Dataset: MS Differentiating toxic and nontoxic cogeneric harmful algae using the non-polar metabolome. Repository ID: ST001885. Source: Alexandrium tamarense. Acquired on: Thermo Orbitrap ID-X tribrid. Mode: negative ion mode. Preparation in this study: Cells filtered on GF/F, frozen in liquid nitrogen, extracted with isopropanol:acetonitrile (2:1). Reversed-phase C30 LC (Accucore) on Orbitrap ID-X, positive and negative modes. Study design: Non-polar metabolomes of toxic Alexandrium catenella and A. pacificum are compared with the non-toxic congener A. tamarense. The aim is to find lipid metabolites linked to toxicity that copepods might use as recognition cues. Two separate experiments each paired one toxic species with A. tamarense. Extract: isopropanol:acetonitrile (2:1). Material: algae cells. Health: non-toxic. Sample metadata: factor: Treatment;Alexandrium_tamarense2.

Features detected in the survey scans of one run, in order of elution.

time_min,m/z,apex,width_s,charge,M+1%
2.52,661.435,2.5e5,5,1,40
2.52,1062.926,2.4e5,6,-,-
2.52,962.637,2.1e5,3,1,54
2.52,995.192,2.0e5,3,-,-
2.52,789.493,2.0e5,4,-,-
2.52,431.338,1.9e5,3,-,-
2.52,778.457,1.7e5,8,-,-
2.52,806.493,1.5e5,9,-,-
2.52,843.586,1.5e5,5,-,-
2.52,881.636,1.4e5,4,-,-
2.52,839.451,1.3e5,3,-,-
2.52,787.496,1.2e5,3,-,-
2.52,773.424,1.2e5,4,-,-
2.52,611.452,1.1e5,6,-,-
2.52,1039.666,1.1e5,4,-,-
2.53,807.494,5.4e5,3,1,53
2.53,527.339,4.9e5,3,-,-
2.53,681.458,4.1e5,9,1,48
2.53,892.580,3.8e5,13,-,-
2.53,537.323,3.6e5,3,-,-
2.53,517.310,2.5e5,3,-,-
2.53,666.495,2.0e5,4,-,-
2.53,884.557,1.9e5,9,-,-
2.53,458.349,1.8e5,2,-,-
2.53,641.315,1.8e5,2,-,-
2.53,523.474,1.7e5,7,-,-
2.53,894.596,1.6e5,5,-,-
2.53,549.454,1.6e5,9,-,-
2.53,293.176,1.5e5,19,-,-
2.53,883.522,1.4e5,7,-,-
2.53,472.321,1.4e5,3,-,-
2.53,939.634,1.2e5,4,-,-
2.53,554.450,1.2e5,11,-,-
2.53,718.466,1.1e5,3,-,-
2.54,488.266,5.6e5,3,1,36
2.54,951.553,5.4e5,3,1,56
2.54,772.454,4.2e5,3,1,45
2.54,1029.569,3.9e5,3,1,63
2.54,772.500,3.7e5,3,1,44
2.54,954.553,2.9e5,3,-,-
